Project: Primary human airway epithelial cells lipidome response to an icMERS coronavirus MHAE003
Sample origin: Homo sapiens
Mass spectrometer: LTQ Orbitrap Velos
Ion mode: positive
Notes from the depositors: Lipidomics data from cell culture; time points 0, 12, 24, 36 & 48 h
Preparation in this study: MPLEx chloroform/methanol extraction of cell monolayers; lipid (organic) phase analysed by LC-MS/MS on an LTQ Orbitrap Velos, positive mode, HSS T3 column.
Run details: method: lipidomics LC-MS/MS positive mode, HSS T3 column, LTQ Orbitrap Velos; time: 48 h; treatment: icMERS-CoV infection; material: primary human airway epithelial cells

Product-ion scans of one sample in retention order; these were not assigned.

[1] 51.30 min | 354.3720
103.1277 <100%>
175.1813 <42%>
176.0121 <3%>
267.2860 <6%>
296.6917 <5%>

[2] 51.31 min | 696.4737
386.3653 <8%>
419.3031 <8%>
420.4945 <9%>
475.4641 <10%>
476.4471 <17%>
541.4825 <12%>
584.3328 <9%>
594.6270 <8%>
622.6556 <9%>
638.8234 <10%>
639.6517 <20%>
640.6284 <100%>
648.7839 <10%>
650.9739 <19%>
651.6195 <51%>
677.8842 <10%>
678.7321 <54%>
679.6588 <70%>

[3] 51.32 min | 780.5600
184.2283 <100%>
596.6800 <7%>
597.7756 <5%>
679.6589 <49%>
680.6907 <19%>
681.6892 <49%>
720.0532 <7%>
720.7413 <42%>
721.7881 <19%>
762.9193 <5%>

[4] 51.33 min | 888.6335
210.2049 <100%>
211.1986 <54%>
287.2404 <11%>
603.7307 <74%>
626.6571 <7%>
627.9650 <7%>
628.8893 <17%>
629.8026 <22%>
631.0717 <9%>
679.7361 <9%>
680.7172 <7%>
704.9059 <10%>
758.8386 <35%>
830.0695 <9%>
844.7294 <23%>
857.9014 <9%>
871.9928 <25%>
872.6862 <7%>

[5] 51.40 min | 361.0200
123.0818 <10%>
135.1503 <9%>
155.1629 <18%>
163.1743 <5%>
191.8358 <7%>
193.2415 <7%>
206.2564 <8%>
217.2204 <9%>
235.2670 <28%>
245.2879 <25%>
258.3152 <10%>
261.3148 <7%>
299.3581 <9%>
301.0135 <11%>
305.2467 <26%>
329.2171 <7%>
343.2744 <100%>
344.2688 <14%>

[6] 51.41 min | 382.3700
95.1013 <34%>
137.1540 <80%>
151.1566 <58%>
195.2194 <24%>
207.1842 <37%>
219.2299 <14%>
306.3641 <100%>
327.3457 <64%>
328.3834 <11%>
341.1783 <28%>
351.6780 <21%>
363.6837 <39%>

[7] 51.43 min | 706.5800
124.9995 <7%>
184.0729 <100%>
185.0766 <28%>
186.0772 <20%>

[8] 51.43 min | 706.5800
184.1396 <100%>
185.1446 <34%>
186.1690 <18%>
687.7997 <18%>
688.8169 <5%>

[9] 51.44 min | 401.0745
109.9283 <7%>
161.1082 <6%>
199.2263 <7%>
229.2734 <8%>
296.7345 <8%>
301.3154 <15%>
303.7511 <7%>
323.3973 <8%>
330.6709 <9%>
340.8356 <15%>
344.3911 <16%>
345.3461 <65%>
352.6643 <24%>
371.4481 <100%>
372.4335 <14%>
380.6989 <13%>
382.7539 <68%>
393.0151 <10%>

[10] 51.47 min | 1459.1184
703.7900 <48%>
756.7794 <80%>
770.8302 <9%>
939.8397 <100%>

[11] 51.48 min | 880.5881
253.2219 <57%>
583.7870 <35%>
603.8320 <45%>
653.0587 <25%>
707.7991 <26%>
714.7932 <27%>
730.8578 <85%>
751.6710 <26%>
763.0491 <25%>
768.9178 <38%>
785.7770 <31%>
820.9128 <36%>
822.9767 <48%>
845.6147 <53%>
857.9758 <48%>
862.2445 <47%>
863.1262 <100%>
863.8646 <61%>

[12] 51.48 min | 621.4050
107.0491 <13%>
135.0802 <15%>
163.1115 <100%>

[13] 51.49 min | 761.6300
184.1833 <66%>
185.1526 <17%>
186.2004 <4%>
365.3463 <4%>
444.5185 <5%>
505.3404 <5%>
506.4236 <5%>
575.7327 <11%>
576.7719 <100%>
577.8207 <5%>
620.6965 <10%>
664.9088 <7%>
670.8026 <4%>
687.8805 <4%>
702.8857 <7%>
703.8693 <22%>
743.8231 <5%>
744.9014 <6%>

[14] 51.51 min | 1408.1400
703.1990 <4%>
703.8478 <82%>
704.8086 <100%>
705.7976 <29%>
717.8860 <3%>
718.8905 <5%>
886.9315 <55%>
887.9286 <84%>
888.9044 <23%>

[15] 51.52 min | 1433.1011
703.8148 <55%>
717.8999 <3%>
730.7731 <74%>
744.8320 <8%>
913.8555 <100%>

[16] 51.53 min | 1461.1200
703.7831 <42%>
704.7888 <44%>
705.7529 <10%>
730.7394 <5%>
756.8105 <60%>
757.7959 <71%>
758.7892 <17%>
770.8393 <7%>
771.8074 <8%>
939.8462 <64%>
940.8884 <100%>
941.9027 <26%>

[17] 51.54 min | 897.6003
184.1260 <21%>
407.4428 <24%>
492.5913 <22%>
529.9178 <25%>
534.7301 <25%>
592.0911 <54%>
604.7214 <31%>
628.6984 <27%>
671.6881 <21%>
703.1937 <33%>
703.8638 <89%>
756.9774 <80%>
780.9222 <100%>
784.0458 <27%>
785.9536 <47%>
838.8965 <58%>
879.0693 <35%>
880.0807 <93%>

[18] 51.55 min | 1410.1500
124.9995 <5%>
184.0729 <100%>
185.0764 <21%>
186.0772 <11%>

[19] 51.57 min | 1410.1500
703.7996 <40%>
704.8037 <92%>
705.7961 <100%>
706.7856 <48%>
707.7983 <7%>
718.8159 <4%>
719.8243 <5%>
886.8860 <17%>
887.9071 <53%>
888.8912 <81%>
889.8920 <56%>
890.8719 <10%>

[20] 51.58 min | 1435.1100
686.8876 <3%>
703.8142 <48%>
704.8175 <55%>
705.8253 <12%>
718.9019 <3%>
730.7618 <60%>
731.7682 <71%>
732.7762 <19%>
744.7663 <6%>
745.7534 <9%>
913.8861 <63%>
914.8832 <100%>
915.8672 <33%>

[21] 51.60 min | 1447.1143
703.8110 <50%>
743.8722 <3%>
744.8153 <74%>
758.8892 <8%>
927.8645 <100%>

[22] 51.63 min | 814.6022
184.2313 <24%>
284.0297 <6%>
573.5074 <5%>
627.7915 <5%>
628.8221 <10%>
629.7914 <100%>
630.5269 <4%>
702.8524 <8%>
755.9232 <7%>
756.7750 <19%>
762.7831 <6%>
796.8639 <16%>
803.1464 <3%>

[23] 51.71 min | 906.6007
266.9851 <20%>
281.0602 <34%>
309.3727 <47%>
355.0663 <38%>
429.2044 <73%>
601.9278 <39%>
609.5175 <30%>
628.1971 <25%>
783.8800 <25%>
800.7205 <19%>
818.8385 <24%>
848.9674 <29%>
855.9558 <23%>
875.3074 <24%>
887.9751 <20%>
888.8654 <100%>
889.8959 <89%>
891.7100 <86%>

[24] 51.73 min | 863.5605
520.7046 <10%>
521.7506 <25%>
539.7302 <9%>
579.5787 <4%>
583.5827 <6%>
603.8940 <26%>
731.9419 <4%>
732.9055 <13%>
845.9811 <100%>

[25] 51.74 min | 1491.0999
125.0000 <7%>
154.9834 <4%>
184.0728 <100%>
185.0762 <10%>
406.8487 <5%>
452.0549 <4%>
537.5608 <4%>
625.5502 <4%>
647.0430 <4%>
735.4067 <4%>
783.4824 <5%>
1262.4983 <10%>
1263.2246 <7%>
1298.5641 <6%>
1300.6908 <6%>
1309.0775 <6%>

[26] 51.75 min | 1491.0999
703.7590 <67%>
704.8381 <19%>
717.8761 <9%>
731.7686 <28%>
734.9280 <15%>
760.8633 <29%>
761.9354 <26%>
787.0381 <14%>
787.8910 <10%>
788.9475 <100%>
789.9585 <48%>
887.0872 <13%>
970.2148 <18%>
971.3909 <37%>
972.0471 <91%>
973.0226 <44%>
1433.0555 <10%>
1474.9297 <13%>

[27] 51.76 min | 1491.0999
703.8833 <100%>
704.9934 <34%>
731.8662 <26%>
735.4050 <17%>
745.0474 <14%>
745.7806 <11%>
758.9482 <22%>
759.8834 <19%>
760.7543 <21%>
786.8121 <43%>
787.9098 <45%>
788.8617 <86%>
970.0942 <58%>
970.8855 <54%>
971.9736 <98%>
1283.5460 <15%>
1384.3322 <13%>
1472.8486 <21%>

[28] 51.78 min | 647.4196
479.2339 <6%>
535.2962 <53%>
591.3588 <100%>
647.4214 <88%>

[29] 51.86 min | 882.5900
577.7784 <24%>
603.7719 <53%>
647.6566 <30%>
649.7006 <28%>
696.6304 <34%>
707.8239 <32%>
744.9135 <27%>
767.7540 <27%>
780.4552 <33%>
806.8260 <29%>
820.1509 <32%>
822.8151 <34%>
823.7198 <37%>
824.7385 <55%>
850.9243 <34%>
861.2028 <27%>
864.5138 <100%>
865.5006 <59%>

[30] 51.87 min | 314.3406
66.9430 <4%>
69.0868 <7%>
88.1243 <3%>
95.0818 <5%>
170.0322 <3%>
225.7525 <15%>
255.1588 <22%>
258.2099 <6%>
267.1101 <13%>
270.1571 <7%>
297.3247 <100%>
298.1069 <13%>

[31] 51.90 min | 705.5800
184.0729 <100%>
185.0766 <28%>
186.0773 <13%>

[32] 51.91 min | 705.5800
184.1152 <100%>
185.1391 <30%>
186.1866 <11%>
686.8798 <3%>
687.8527 <16%>

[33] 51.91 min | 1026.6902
522.7059 <23%>
540.6863 <100%>
541.6423 <3%>
702.6870 <20%>
864.7878 <41%>
1009.1711 <7%>

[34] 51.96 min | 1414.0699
706.7900 <88%>
707.7684 <100%>
708.7379 <19%>
720.7773 <11%>
721.7991 <15%>
722.7966 <3%>
889.8804 <5%>
890.8469 <6%>
1354.4032 <5%>

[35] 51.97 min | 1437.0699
706.7588 <95%>
707.7670 <32%>
720.7870 <13%>
721.8173 <5%>
730.7915 <100%>
731.7871 <33%>
744.7914 <14%>
745.8029 <5%>
889.8217 <5%>
913.9491 <6%>
914.9376 <3%>
1377.4108 <5%>
1378.4689 <3%>

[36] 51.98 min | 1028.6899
384.3131 <3%>
522.7838 <11%>
523.7753 <30%>
524.7806 <18%>
540.7034 <73%>
541.7245 <83%>
542.7087 <100%>
702.2750 <5%>
703.0491 <13%>
703.9114 <17%>
704.7524 <35%>
864.9543 <7%>
865.9771 <21%>
866.9032 <73%>
916.0081 <4%>
917.1466 <8%>
1011.0216 <13%>

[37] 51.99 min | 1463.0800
706.1605 <3%>
706.7827 <77%>
707.7924 <28%>
720.7919 <12%>
721.9007 <4%>
756.7826 <100%>
757.8148 <37%>
770.8237 <13%>
771.8372 <6%>
889.8988 <5%>
939.8450 <4%>
1403.3884 <4%>

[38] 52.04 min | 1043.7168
507.6758 <3%>
706.8189 <3%>
730.8081 <100%>
905.1549 <5%>
1010.0704 <4%>
1012.0184 <7%>
1026.1163 <12%>

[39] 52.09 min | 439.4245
115.1004 <100%>
153.1789 <14%>
200.1792 <35%>
383.4661 <4%>
410.6569 <6%>

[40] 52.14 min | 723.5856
102.0912 <84%>
123.1166 <11%>
128.1067 <5%>
184.0730 <29%>
184.1690 <7%>
283.2629 <3%>
302.1957 <21%>
340.3205 <86%>
366.3357 <4%>
422.3987 <3%>
467.3470 <3%>
540.4250 <8%>
723.5867 <100%>

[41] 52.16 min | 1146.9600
462.4146 <38%>
498.6537 <49%>
560.5703 <40%>
574.7617 <34%>
589.9344 <38%>
706.8733 <39%>
707.8631 <31%>
780.4596 <21%>
906.1389 <45%>
907.1927 <29%>
1008.4357 <38%>
1021.2230 <22%>
1035.2432 <100%>
1049.0026 <30%>
1069.3499 <22%>
1107.5404 <52%>
1129.1094 <72%>
1129.9408 <72%>

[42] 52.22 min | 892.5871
227.2646 <46%>
490.8579 <17%>
546.8698 <18%>
558.6522 <17%>
599.8796 <17%>
603.7599 <19%>
632.8708 <23%>
694.7566 <28%>
724.6576 <17%>
761.9559 <23%>
804.9379 <18%>
832.8927 <43%>
838.6678 <33%>
841.8013 <18%>
858.0503 <33%>
861.0739 <40%>
875.0286 <100%>
876.0143 <88%>

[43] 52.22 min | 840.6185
184.0450 <33%>
614.7664 <8%>
653.8468 <8%>
655.6611 <100%>
656.3073 <9%>
707.7649 <16%>
708.8104 <11%>
709.8525 <34%>
726.9493 <6%>
728.7721 <21%>
753.9083 <9%>
777.8026 <7%>
781.1797 <7%>
782.1123 <6%>
782.8890 <25%>
822.0635 <7%>
822.8602 <39%>
823.8179 <8%>

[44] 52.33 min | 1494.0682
706.8025 <40%>
707.7931 <100%>
709.7172 <30%>
721.0567 <38%>
721.9584 <19%>
728.8456 <18%>
731.9225 <20%>
733.3970 <24%>
776.9268 <16%>
786.6452 <45%>
787.9280 <59%>
788.9218 <34%>
801.7915 <33%>
830.3909 <13%>
837.0823 <17%>
973.8123 <19%>
1231.5564 <18%>
1309.0682 <15%>

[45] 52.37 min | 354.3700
103.1314 <100%>
175.2002 <61%>
337.4150 <38%>

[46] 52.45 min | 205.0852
107.1235 <50%>
113.1417 <28%>
142.0806 <23%>
147.1557 <27%>
163.9975 <27%>
175.1624 <12%>
188.1026 <100%>

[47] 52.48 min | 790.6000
184.1499 <3%>
603.7789 <11%>
604.7767 <17%>
605.7534 <100%>
606.4012 <4%>
732.8593 <16%>
772.8638 <7%>

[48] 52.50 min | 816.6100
184.1351 <73%>
185.1393 <5%>
561.7288 <15%>
629.7695 <9%>
630.7707 <16%>
631.7966 <100%>
731.6912 <25%>
758.7706 <5%>
798.8301 <20%>

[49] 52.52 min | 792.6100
108.1445 <4%>
146.9812 <10%>
155.0098 <6%>
184.0728 <100%>
185.0766 <12%>
211.0332 <5%>
232.0343 <9%>
233.0679 <17%>
292.2562 <5%>
306.3248 <4%>
540.6664 <4%>
552.5229 <5%>
609.4923 <5%>
654.3317 <5%>
655.8486 <5%>
681.2849 <4%>
715.7920 <4%>
762.0234 <4%>

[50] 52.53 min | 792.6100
184.0793 <13%>
233.2955 <6%>
522.5532 <8%>
573.7756 <7%>
604.8718 <6%>
605.7954 <53%>
606.7531 <26%>
607.7768 <100%>
609.6888 <10%>
647.5620 <6%>
651.7934 <6%>
706.8064 <8%>
707.8295 <13%>
733.5836 <52%>
734.8680 <12%>
749.0857 <5%>
774.8197 <56%>
775.6992 <11%>

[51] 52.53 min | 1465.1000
732.7451 <100%>
733.7286 <35%>
746.7776 <14%>
747.8425 <6%>
915.8529 <7%>

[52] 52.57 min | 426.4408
300.3244 <5%>
327.3817 <3%>
366.3716 <10%>
396.4189 <8%>
398.4348 <4%>
408.4187 <100%>

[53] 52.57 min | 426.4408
102.1208 <80%>
114.1087 <24%>
127.8915 <42%>
271.1414 <24%>
296.3705 <60%>
297.6955 <29%>
314.9439 <22%>
328.7783 <70%>
336.7426 <38%>
342.9315 <57%>
367.6784 <48%>
368.4331 <38%>
369.6766 <82%>
384.6929 <70%>
392.7195 <41%>
397.3133 <100%>
407.4716 <31%>

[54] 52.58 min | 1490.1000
706.8209 <4%>
707.7472 <3%>
732.7890 <81%>
733.7817 <87%>
734.7500 <19%>
746.8026 <12%>
747.8181 <12%>
756.7679 <79%>
757.7701 <100%>
758.7694 <23%>
770.7697 <10%>
771.8724 <14%>
782.7759 <5%>
783.8215 <6%>
915.8289 <4%>
916.9041 <5%>
940.8372 <7%>
1430.4335 <7%>

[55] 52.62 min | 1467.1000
732.7744 <53%>
733.7861 <100%>
734.7736 <67%>
735.7626 <11%>
746.7970 <7%>
747.7860 <15%>
748.8062 <10%>
916.9082 <6%>
917.8617 <5%>
1407.3936 <4%>

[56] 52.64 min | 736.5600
124.9994 <6%>
184.0729 <100%>
185.0766 <39%>
186.0772 <44%>
187.0809 <11%>

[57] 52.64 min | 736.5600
184.1366 <100%>
185.1176 <44%>
186.1461 <54%>
187.1966 <13%>
595.6641 <4%>
693.6389 <4%>

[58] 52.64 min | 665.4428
148.8452 <3%>
152.1447 <4%>
184.0726 <100%>
185.0775 <12%>
238.2985 <4%>
275.9743 <4%>
305.3768 <4%>
355.3735 <9%>
356.3730 <4%>
423.4131 <3%>
496.2646 <4%>
497.2772 <6%>
512.9067 <4%>
590.8591 <3%>
609.4023 <4%>
620.3062 <4%>

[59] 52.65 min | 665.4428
184.1298 <35%>
523.9453 <7%>
553.6093 <13%>
563.7825 <6%>
591.8359 <6%>
592.9037 <6%>
605.7659 <9%>
607.8185 <19%>
608.6925 <31%>
609.5903 <100%>
610.6212 <8%>
619.8385 <5%>
620.8557 <6%>
629.5446 <6%>
630.7348 <15%>
646.8357 <56%>
647.7622 <90%>
648.8777 <16%>

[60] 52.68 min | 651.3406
296.0036 <7%>
322.1921 <35%>
591.7635 <4%>
593.6434 <6%>
594.6053 <18%>
595.5684 <25%>
632.2518 <4%>
633.0793 <14%>
634.3910 <100%>
635.0887 <4%>

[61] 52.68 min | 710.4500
121.1426 <5%>
184.0731 <100%>
185.0769 <40%>
186.0774 <38%>
187.0804 <7%>
190.1418 <5%>
214.7810 <5%>
247.1862 <5%>
374.0716 <5%>
402.0202 <6%>
696.9229 <6%>

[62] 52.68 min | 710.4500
184.1611 <100%>
185.1212 <39%>
186.1192 <36%>
187.2398 <6%>
357.4178 <13%>
454.4174 <3%>
635.7726 <5%>
647.7173 <13%>
650.8889 <8%>
652.9259 <7%>
653.7242 <13%>
654.5986 <7%>
665.8888 <4%>
667.6703 <4%>
675.0128 <3%>
675.8890 <4%>
692.7319 <28%>
693.7399 <4%>

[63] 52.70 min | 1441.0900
706.7795 <51%>
707.8041 <86%>
708.7968 <54%>
709.8741 <9%>
720.8103 <7%>
721.8344 <15%>
722.8924 <8%>
732.8384 <48%>
733.8297 <100%>
734.8084 <68%>
735.8182 <12%>
746.9642 <7%>
747.8524 <14%>
748.8450 <9%>
891.9686 <5%>
916.9595 <5%>
917.9880 <5%>
1381.4053 <9%>

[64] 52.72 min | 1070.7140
498.5282 <4%>
566.8534 <21%>
584.7944 <100%>
585.7975 <4%>
746.8126 <31%>
907.6385 <6%>
908.9052 <46%>
913.0970 <4%>
1053.1049 <6%>

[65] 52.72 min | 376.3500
109.1009 <1%>
182.9448 <1%>
254.7575 <1%>
257.0190 <1%>
293.1837 <2%>
358.2429 <1%>
358.3447 <4%>
376.3543 <100%>

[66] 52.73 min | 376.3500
97.9970 <11%>
99.1333 <24%>
126.0837 <14%>
195.1676 <16%>
200.8533 <12%>
201.7759 <17%>
237.2134 <35%>
258.1512 <15%>
288.8100 <24%>
293.2631 <100%>
295.1124 <22%>
297.9946 <32%>
303.6887 <14%>
317.3932 <11%>
320.3943 <79%>
328.7495 <69%>
341.3053 <12%>
360.2767 <36%>

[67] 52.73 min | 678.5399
184.1032 <100%>
566.6680 <4%>
621.6833 <5%>
622.6148 <27%>
660.8279 <6%>
661.7319 <6%>

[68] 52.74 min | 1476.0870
732.8085 <100%>
733.8348 <7%>
742.8758 <5%>
743.8834 <7%>
744.7947 <96%>
745.4636 <3%>
746.8174 <13%>
758.7941 <17%>
915.8893 <5%>
927.9052 <6%>
1109.9545 <5%>
1110.8480 <4%>
1417.4198 <7%>

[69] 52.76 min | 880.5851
311.3445 <39%>
319.1626 <30%>
570.8815 <18%>
603.7405 <45%>
611.7368 <17%>
614.6486 <21%>
625.8010 <26%>
700.7274 <29%>
733.9520 <21%>
768.9513 <69%>
810.1139 <17%>
820.8102 <36%>
824.1276 <26%>
836.7820 <25%>
858.1764 <23%>
862.1128 <100%>
862.9955 <98%>
863.8153 <46%>

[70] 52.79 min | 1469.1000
732.8807 <26%>
733.8508 <70%>
734.8464 <100%>
735.8339 <78%>
736.8113 <30%>
746.8441 <3%>
747.8544 <9%>
748.8612 <14%>
749.8571 <11%>
750.8613 <5%>
917.9188 <5%>
918.9316 <6%>
1409.5022 <7%>

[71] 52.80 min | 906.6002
254.2756 <13%>
355.3505 <12%>
412.6961 <13%>
429.2997 <15%>
549.7903 <17%>
568.5586 <15%>
613.7472 <11%>
646.4325 <11%>
732.6896 <15%>
755.0033 <11%>
846.9578 <13%>
849.0817 <14%>
858.0183 <15%>
871.1060 <16%>
871.8837 <18%>
875.0989 <53%>
888.9618 <100%>
890.1327 <29%>

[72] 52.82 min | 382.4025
97.0999 <12%>
137.1481 <13%>
184.1634 <19%>
239.2744 <11%>
250.2880 <12%>
271.8595 <9%>
300.1519 <29%>
319.3438 <19%>
326.3892 <24%>
327.3164 <100%>
341.4135 <9%>

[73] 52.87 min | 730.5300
184.1413 <100%>
184.9351 <8%>
670.6538 <7%>
711.9064 <6%>
712.9404 <4%>

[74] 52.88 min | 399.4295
171.1765 <6%>
199.2394 <12%>
255.2192 <15%>
299.2973 <100%>
300.0436 <5%>
300.9676 <4%>
310.7968 <6%>
369.7514 <5%>
371.7312 <5%>
372.6620 <5%>
